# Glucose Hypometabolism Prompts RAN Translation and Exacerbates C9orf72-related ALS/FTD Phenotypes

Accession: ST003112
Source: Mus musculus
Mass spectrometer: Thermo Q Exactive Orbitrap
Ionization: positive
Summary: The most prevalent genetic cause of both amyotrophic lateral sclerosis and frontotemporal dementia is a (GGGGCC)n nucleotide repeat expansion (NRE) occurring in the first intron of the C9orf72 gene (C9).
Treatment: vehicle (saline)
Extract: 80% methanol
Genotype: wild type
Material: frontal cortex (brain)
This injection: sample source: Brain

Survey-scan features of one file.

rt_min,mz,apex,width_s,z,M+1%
12.14,608.086,1.3e6,13,1,20
12.14,175.143,7.3e5,7,1,9
12.20,349.053,5.3e6,12,1,11
12.22,176.055,7.0e6,11,-,-
12.22,137.045,1.5e6,14,1,5
12.24,204.086,1.2e7,10,1,9
12.24,83.060,2.2e6,6,-,-
12.26,186.075,3.1e6,10,1,8
12.26,138.054,1.5e6,9,1,8
12.26,144.065,7.2e5,10,1,6
12.28,144.982,1.9e6,9,1,4
12.28,123.055,1.6e6,27,-,-
12.32,231.025,6.4e5,15,1,5
12.34,248.052,8.9e5,14,-,-
12.34,213.015,6.2e5,14,1,6
12.36,324.058,1.3e6,14,1,11
12.38,144.982,1.9e6,7,-,-
12.40,83.060,2.3e6,14,-,-
12.40,147.076,2.0e6,18,-,-
12.59,83.060,1.9e6,6,-,-
12.59,103.086,6.6e5,24,1,5
12.68,255.096,7.9e5,32,-,-
12.70,273.036,9.5e5,12,1,8
12.70,437.132,7.9e5,12,1,17
12.72,123.055,1.8e6,309,-,-
13.00,386.045,6.4e5,12,1,11
13.02,364.064,1.2e7,12,1,10
13.02,152.056,9.1e5,12,1,6
13.04,189.159,2.4e7,15,1,9
13.04,83.060,2.2e6,47,-,-
13.08,147.076,2.4e6,59,-,-
13.08,261.036,6.8e5,30,1,7
13.10,278.062,6.3e5,15,-,-
13.12,584.086,1.2e6,12,1,17
13.29,277.102,2.1e7,13,1,11
13.50,613.157,1.0e6,13,1,25
13.53,171.112,9.8e5,27,-,-
13.55,118.086,1.4e6,135,-,-
13.55,191.138,1.0e6,16,1,8
13.66,147.076,2.0e6,65,-,-
